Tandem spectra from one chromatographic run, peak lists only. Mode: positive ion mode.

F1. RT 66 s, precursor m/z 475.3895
  [149.047,295]
  [167.057,276]
  [200.062,254]
  [202.066,314]
  [207.068,999]
  [208.065,374]
  [223.066,856]
  [224.067,292]
  [225.081,279]
  [473.319,638]

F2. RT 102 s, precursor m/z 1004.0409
  [722.924,155]
  [757.734,106]
  [854.074,122]
  [911.890,106]
  [943.390,162]
  [943.987,999]
  [944.993,354]
  [947.012,165]
  [950.181,109]
  [985.020,215]

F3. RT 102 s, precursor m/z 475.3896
  [133.049,514]
  [149.045,322]
  [200.065,240]
  [207.067,999]
  [208.073,340]
  [223.065,419]
  [224.063,197]
  [315.904,194]
  [396.823,197]
  [473.319,631]

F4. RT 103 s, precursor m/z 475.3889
  [133.051,212]
  [149.045,303]
  [200.061,272]
  [202.062,288]
  [207.070,999]
  [223.065,613]
  [225.075,267]
  [268.129,194]
  [340.870,169]
  [473.325,411]

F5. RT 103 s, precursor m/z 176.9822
  [116.934,309]
  [122.950,297]
  [134.944,276]
  [138.952,250]
  [140.956,325]
  [150.959,175]
  [156.964,470]
  [156.984,161]
  [158.971,384]
  [174.974,999]

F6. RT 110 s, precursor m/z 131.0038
  [113.007,386]
  [116.934,999]
  [117.930,379]
  [117.951,386]
  [118.928,424]
  [118.984,288]
  [120.948,204]

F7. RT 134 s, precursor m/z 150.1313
  [80.987,194]
  [106.065,160]
  [116.933,124]
  [119.075,160]
  [120.083,149]
  [125.018,155]
  [135.105,999]
  [138.976,169]
  [146.094,146]
  [150.128,158]

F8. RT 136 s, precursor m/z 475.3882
  [133.049,338]
  [149.045,227]
  [200.060,368]
  [207.069,999]
  [208.073,353]
  [223.063,476]
  [224.062,323]
  [362.829,218]
  [380.861,236]
  [473.319,329]

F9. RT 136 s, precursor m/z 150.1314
  [93.068,186]
  [120.082,356]
  [120.924,186]
  [128.022,163]
  [134.098,713]
  [134.943,300]
  [135.106,999]
  [136.108,366]
  [148.114,180]
  [150.129,356]

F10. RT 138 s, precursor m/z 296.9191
  [136.063,999]
  [203.945,218]
  [214.920,278]
  [225.940,255]
  [227.907,208]
  [251.902,238]
  [260.891,275]
  [261.998,241]
  [278.898,258]
  [296.916,215]

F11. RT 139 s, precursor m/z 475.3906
  [133.053,263]
  [142.021,161]
  [149.047,389]
  [150.045,188]
  [202.063,232]
  [207.071,610]
  [208.070,186]
  [223.064,999]
  [267.123,230]
  [473.314,500]

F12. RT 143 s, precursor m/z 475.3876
  [133.053,240]
  [207.039,128]
  [207.070,485]
  [208.070,348]
  [223.064,999]
  [225.062,288]
  [352.849,137]
  [409.007,124]
  [413.268,126]
  [473.318,269]

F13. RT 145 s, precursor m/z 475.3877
  [133.053,305]
  [149.049,338]
  [200.060,193]
  [200.090,156]
  [202.061,156]
  [207.070,645]
  [209.066,205]
  [223.066,999]
  [300.898,163]
  [473.318,780]

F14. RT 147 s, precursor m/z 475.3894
  [133.051,193]
  [135.118,141]
  [149.048,239]
  [207.069,442]
  [208.074,154]
  [209.072,154]
  [223.064,999]
  [338.054,147]
  [428.311,141]
  [473.319,708]

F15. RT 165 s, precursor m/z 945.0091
  [139.874,638]
  [445.377,655]
  [631.731,917]
  [702.755,557]
  [734.831,557]
  [788.069,590]
  [790.160,999]
  [807.727,884]
  [850.391,802]
  [928.559,557]

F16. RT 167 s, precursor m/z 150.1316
  [94.072,74]
  [104.012,75]
  [105.056,80]
  [120.081,294]
  [134.097,506]
  [135.042,71]
  [135.105,999]
  [136.107,97]
  [148.112,70]
  [150.128,73]

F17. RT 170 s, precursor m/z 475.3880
  [133.052,480]
  [200.060,235]
  [207.070,999]
  [208.072,239]
  [223.063,802]
  [327.976,223]
  [356.898,229]
  [364.301,232]
  [391.903,226]
  [473.322,423]

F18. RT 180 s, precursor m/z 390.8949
  [130.070,304]
  [134.109,319]
  [149.025,999]
  [172.942,304]
  [247.847,338]
  [274.926,290]
  [280.908,309]
  [312.908,433]
  [348.841,552]
  [361.374,300]

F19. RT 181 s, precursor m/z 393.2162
  [149.026,999]
  [238.912,510]
  [258.880,666]
  [276.887,557]
  [294.832,496]
  [311.884,455]
  [316.847,442]
  [327.227,578]
  [331.214,516]
  [334.882,503]

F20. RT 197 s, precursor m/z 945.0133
  [107.966,331]
  [655.453,422]
  [671.709,366]
  [688.791,232]
  [701.694,288]
  [719.161,302]
  [730.778,274]
  [844.007,211]
  [941.959,310]
  [945.006,999]

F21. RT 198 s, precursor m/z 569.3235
  [135.012,212]
  [380.406,195]
  [386.473,186]
  [391.474,168]
  [403.375,186]
  [416.231,171]
  [461.958,174]
  [463.992,160]
  [555.883,192]
  [569.317,999]

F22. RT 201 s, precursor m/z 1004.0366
  [251.126,125]
  [396.189,122]
  [621.800,104]
  [713.244,92]
  [813.648,95]
  [818.190,208]
  [828.858,149]
  [943.996,999]
  [945.002,172]
  [945.977,98]

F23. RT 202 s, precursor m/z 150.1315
  [93.071,57]
  [106.067,114]
  [118.063,67]
  [120.082,219]
  [134.098,443]
  [135.105,999]
  [136.107,121]
  [137.117,121]
  [148.126,62]
  [150.130,79]

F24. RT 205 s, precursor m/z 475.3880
  [133.052,449]
  [149.048,325]
  [151.037,306]
  [167.060,443]
  [200.059,508]
  [207.070,999]
  [208.075,339]
  [209.063,339]
  [223.066,979]
  [473.311,452]

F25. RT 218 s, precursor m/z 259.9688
  [133.979,256]
  [142.986,203]
  [146.918,303]
  [194.911,313]
  [200.925,326]
  [218.938,480]
  [230.935,303]
  [236.947,999]
  [248.942,216]
  [254.962,273]

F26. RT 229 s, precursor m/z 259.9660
  [88.950,218]
  [116.937,209]
  [125.038,200]
  [134.945,200]
  [194.902,209]
  [200.928,999]
  [216.931,246]
  [218.939,292]
  [236.948,220]
  [238.942,203]

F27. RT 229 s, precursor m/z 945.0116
  [107.966,978]
  [536.812,999]
  [618.783,754]
  [674.638,734]
  [706.691,530]
  [749.197,449]
  [928.014,591]
  [935.406,347]
  [936.796,449]

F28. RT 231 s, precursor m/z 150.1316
  [91.053,49]
  [106.065,49]
  [107.085,53]
  [120.083,229]
  [134.098,632]
  [135.105,999]
  [136.107,127]
  [137.108,57]
  [148.111,48]
  [150.129,96]

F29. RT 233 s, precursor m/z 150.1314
  [91.055,75]
  [104.052,72]
  [115.969,75]
  [120.082,199]
  [121.085,106]
  [134.097,533]
  [134.941,111]
  [135.106,999]
  [136.108,106]
  [150.128,104]

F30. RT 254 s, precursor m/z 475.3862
  [149.047,341]
  [172.009,227]
  [188.113,211]
  [200.065,345]
  [207.069,999]
  [223.064,641]
  [224.063,329]
  [297.902,252]
  [302.886,220]
  [473.317,380]

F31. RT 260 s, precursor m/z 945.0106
  [575.823,983]
  [662.965,999]
  [687.753,583]
  [731.221,633]
  [760.779,816]
  [781.669,866]
  [833.065,766]
  [844.795,583]
  [859.166,599]
  [945.002,899]

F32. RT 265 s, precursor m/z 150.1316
  [106.068,94]
  [107.006,97]
  [115.060,51]
  [120.084,134]
  [125.018,53]
  [134.098,673]
  [135.106,999]
  [136.108,116]
  [137.110,53]
  [148.112,61]

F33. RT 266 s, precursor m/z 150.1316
  [45.993,42]
  [116.937,45]
  [120.082,175]
  [131.924,42]
  [134.098,478]
  [134.942,69]
  [135.105,999]
  [136.110,143]
  [148.112,42]
  [150.130,147]

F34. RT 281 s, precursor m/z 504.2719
  [144.067,508]
  [211.149,590]
  [280.912,545]
  [292.966,563]
  [305.862,554]
  [330.895,590]
  [341.189,581]
  [372.871,526]
  [486.252,999]
  [497.313,654]

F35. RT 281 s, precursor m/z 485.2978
  [319.245,214]
  [337.246,261]
  [338.258,150]
  [399.055,127]
  [412.284,999]
  [413.289,279]
  [430.296,330]
  [431.301,205]
  [448.300,279]
  [448.329,119]

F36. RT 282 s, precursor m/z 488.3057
  [276.892,62]
  [337.252,51]
  [380.852,61]
  [412.292,50]
  [413.267,102]
  [414.272,66]
  [420.334,43]
  [470.288,195]
  [471.298,64]
  [488.300,999]

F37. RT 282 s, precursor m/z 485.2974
  [294.907,426]
  [365.940,438]
  [370.884,555]
  [379.215,623]
  [389.684,444]
  [408.412,419]
  [412.278,999]
  [415.002,395]
  [442.542,432]
  [469.367,401]

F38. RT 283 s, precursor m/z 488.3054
  [237.095,874]
  [282.940,712]
  [300.926,762]
  [330.923,737]
  [330.982,799]
  [352.333,712]
  [353.844,762]
  [402.194,749]
  [412.007,837]
  [413.266,999]

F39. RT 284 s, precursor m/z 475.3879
  [149.046,260]
  [200.064,251]
  [207.068,614]
  [208.068,362]
  [223.067,999]
  [297.291,185]
  [355.422,183]
  [356.345,254]
  [415.829,188]
  [473.324,328]

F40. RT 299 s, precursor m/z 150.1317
  [93.073,59]
  [94.067,82]
  [105.054,51]
  [119.077,80]
  [120.081,342]
  [122.100,57]
  [134.098,694]
  [135.106,999]
  [136.109,170]
  [150.128,203]

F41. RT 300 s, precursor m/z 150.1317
  [91.055,124]
  [94.065,73]
  [108.080,43]
  [118.065,48]
  [120.080,303]
  [134.098,609]
  [134.942,48]
  [135.106,999]
  [136.111,126]
  [150.130,230]

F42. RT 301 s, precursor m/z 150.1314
  [106.067,33]
  [107.074,37]
  [120.082,131]
  [120.103,40]
  [133.097,34]
  [134.098,450]
  [134.942,69]
  [135.105,999]
  [136.110,220]
  [150.129,176]

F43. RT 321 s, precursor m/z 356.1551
  [98.974,347]
  [131.003,364]
  [147.031,999]
  [156.036,585]
  [158.998,726]
  [194.095,535]
  [228.058,573]
  [275.125,664]
  [293.056,570]
  [313.147,314]

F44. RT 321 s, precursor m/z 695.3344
  [353.945,803]
  [356.150,999]
  [365.658,688]
  [413.268,721]
  [534.330,901]
  [542.791,770]
  [562.047,704]
  [629.702,671]
  [633.969,704]
  [688.750,671]

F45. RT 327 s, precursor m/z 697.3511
  [155.105,80]
  [276.128,86]
  [357.154,326]
  [358.157,81]
  [431.068,88]
  [448.179,93]
  [458.143,103]
  [462.764,77]
  [541.624,83]
  [695.323,999]

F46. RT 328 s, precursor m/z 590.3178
  [147.118,128]
  [175.151,122]
  [184.074,117]
  [289.218,135]
  [331.262,332]
  [341.280,114]
  [349.279,310]
  [405.300,999]
  [406.304,320]
  [503.276,144]

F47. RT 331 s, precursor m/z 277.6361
  [112.992,469]
  [134.943,617]
  [180.949,493]
  [181.031,826]
  [184.075,999]
  [193.025,475]
  [212.912,555]
  [222.991,462]
  [232.020,456]
  [263.076,419]

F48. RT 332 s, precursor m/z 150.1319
  [94.073,26]
  [105.058,45]
  [107.073,27]
  [120.083,320]
  [121.087,44]
  [122.100,33]
  [134.098,707]
  [135.105,999]
  [136.108,159]
  [150.128,146]

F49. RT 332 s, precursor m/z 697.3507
  [233.992,838]
  [255.042,897]
  [325.936,882]
  [335.141,764]
  [357.184,794]
  [368.893,867]
  [445.785,911]
  [535.291,999]
  [535.716,735]
  [695.347,750]

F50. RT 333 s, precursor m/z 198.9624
  [100.076,284]
  [122.950,651]
  [138.955,328]
  [140.958,999]
  [156.966,559]
  [158.971,491]
  [174.975,464]
  [176.979,309]
  [191.921,173]
  [192.984,221]

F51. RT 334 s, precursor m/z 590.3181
  [173.021,292]
  [175.149,279]
  [184.073,622]
  [260.054,287]
  [331.262,999]
  [405.296,587]
  [406.306,418]
  [418.297,374]
  [485.264,617]
  [503.276,865]

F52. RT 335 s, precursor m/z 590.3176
  [104.107,559]
  [137.138,189]
  [175.158,181]
  [184.077,999]
  [185.075,184]
  [258.114,167]
  [272.214,186]
  [467.205,192]
  [571.771,189]
  [588.365,306]

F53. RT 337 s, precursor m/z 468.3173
  [104.109,207]
  [176.917,108]
  [184.074,999]
  [258.103,110]
  [293.185,108]
  [295.007,124]
  [305.177,132]
  [349.262,126]
  [370.205,118]
  [404.877,110]

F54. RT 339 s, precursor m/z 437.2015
  [162.064,960]
  [272.940,907]
  [302.173,867]
  [303.119,999]
  [304.131,907]
  [317.891,815]
  [317.923,815]
  [350.349,815]
  [358.712,907]
  [373.870,867]

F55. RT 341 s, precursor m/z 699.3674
  [135.000,808]
  [163.117,676]
  [319.060,750]
  [348.942,852]
  [358.667,720]
  [430.844,999]
  [437.183,691]
  [453.380,823]
  [594.898,793]
  [604.333,750]

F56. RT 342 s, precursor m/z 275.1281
  [98.978,457]
  [99.991,383]
  [112.991,298]
  [131.003,945]
  [147.035,324]
  [149.015,420]
  [156.039,999]
  [158.998,485]
  [191.025,406]
  [203.026,465]

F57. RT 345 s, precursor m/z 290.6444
  [112.992,351]
  [125.004,311]
  [162.947,426]
  [180.960,648]
  [181.027,412]
  [182.033,322]
  [184.075,834]
  [198.970,358]
  [205.052,372]
  [240.102,999]

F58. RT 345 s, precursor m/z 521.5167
  [125.000,64]
  [184.075,999]
  [186.080,87]
  [339.982,62]
  [368.003,66]
  [480.487,173]
  [498.491,93]
  [518.319,80]
  [518.329,119]
  [519.326,106]

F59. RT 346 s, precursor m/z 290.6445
  [112.992,400]
  [125.002,750]
  [134.940,467]
  [162.946,529]
  [166.062,334]
  [181.026,513]
  [184.076,999]
  [213.941,330]
  [240.102,781]
  [252.097,334]

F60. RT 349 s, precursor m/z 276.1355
  [98.975,157]
  [105.020,143]
  [105.070,164]
  [112.993,160]
  [119.086,143]
  [131.003,999]
  [134.943,151]
  [147.031,219]
  [149.013,351]
  [156.037,881]

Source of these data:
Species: Acropora yongei
Instrument: maXis
Extract: 70% methanol
Material: coral tissue extract
Method: C18 UPLC, positive ESI, maXis Q-TOF
Dataset: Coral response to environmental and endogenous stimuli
